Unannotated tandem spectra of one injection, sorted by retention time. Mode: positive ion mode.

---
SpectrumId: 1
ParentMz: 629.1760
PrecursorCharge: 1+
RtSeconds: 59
mass_to_charge: [221.932, 244.959, 262.969, 323.050, 341.061, 353.016, 359.072, 369.056, 583.165, 601.178]
ab: [5, 6, 5, 6, 25, 9, 100, 28, 7, 16]

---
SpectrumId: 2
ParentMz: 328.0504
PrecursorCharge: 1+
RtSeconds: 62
mass_to_charge: [70.066, 187.956, 205.967, 244.019, 259.030, 262.029, 269.059, 287.025, 305.035, 328.050]
ab: [7, 14, 15, 8, 9, 5, 5, 15, 100, 5]

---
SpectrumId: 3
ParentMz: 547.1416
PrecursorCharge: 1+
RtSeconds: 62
mass_to_charge: [107.050, 209.001, 261.980, 303.336, 315.043, 333.053, 351.019, 392.046]
ab: [3, 4, 5, 3, 2, 63, 100, 2]

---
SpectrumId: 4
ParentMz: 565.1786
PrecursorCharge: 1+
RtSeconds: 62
mass_to_charge: [70.066, 204.997, 220.137, 235.019, 323.076, 341.061, 359.072, 369.056, 519.172, 537.181]
ab: [3, 5, 5, 4, 9, 30, 100, 24, 10, 23]

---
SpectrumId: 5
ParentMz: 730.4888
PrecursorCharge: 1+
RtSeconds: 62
mass_to_charge: [74.097, 147.185, 183.162, 185.159, 292.228, 331.946]
ab: [100, 13, 79, 15, 4, 2]

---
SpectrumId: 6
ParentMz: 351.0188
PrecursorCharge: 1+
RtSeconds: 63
mass_to_charge: [70.066, 107.049, 209.001, 227.011, 243.970, 261.980, 305.057, 315.042, 333.053, 351.019]
ab: [3, 12, 12, 4, 2, 13, 2, 5, 100, 68]

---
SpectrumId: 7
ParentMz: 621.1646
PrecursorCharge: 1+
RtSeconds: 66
mass_to_charge: [74.097, 183.162, 185.160, 209.001, 227.012, 315.042, 317.058, 333.053, 361.049, 575.160]
ab: [15, 9, 2, 5, 2, 4, 4, 100, 21, 3]

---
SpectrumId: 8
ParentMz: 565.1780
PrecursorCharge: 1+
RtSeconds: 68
mass_to_charge: [70.066, 204.997, 235.019, 272.005, 323.071, 341.062, 359.072, 369.057, 519.171, 537.182]
ab: [4, 5, 6, 5, 8, 23, 100, 23, 10, 30]

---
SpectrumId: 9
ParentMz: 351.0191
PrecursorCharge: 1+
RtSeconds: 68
mass_to_charge: [70.066, 107.050, 209.001, 227.012, 243.970, 261.980, 305.058, 315.042, 333.053, 351.019]
ab: [3, 11, 12, 3, 2, 13, 2, 5, 100, 67]

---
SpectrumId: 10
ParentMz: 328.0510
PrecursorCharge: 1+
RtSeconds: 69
mass_to_charge: [70.066, 136.076, 187.956, 205.966, 244.019, 259.030, 287.024, 305.035, 323.046, 328.052]
ab: [8, 7, 12, 16, 9, 9, 14, 100, 5, 4]

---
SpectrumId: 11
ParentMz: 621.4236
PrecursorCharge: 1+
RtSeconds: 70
mass_to_charge: [74.097, 147.186, 183.162, 185.159]
ab: [100, 9, 52, 11]

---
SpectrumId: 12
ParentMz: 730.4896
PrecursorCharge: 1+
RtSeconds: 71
mass_to_charge: [74.097, 147.186, 183.162, 185.159, 292.229, 294.224, 401.295, 403.289]
ab: [100, 15, 92, 17, 4, 2, 2, 2]

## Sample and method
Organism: Bacillus subtilis
Treatment: sulfamethoxazole
Study: ChemProp2-Xenobiotic Metabolism
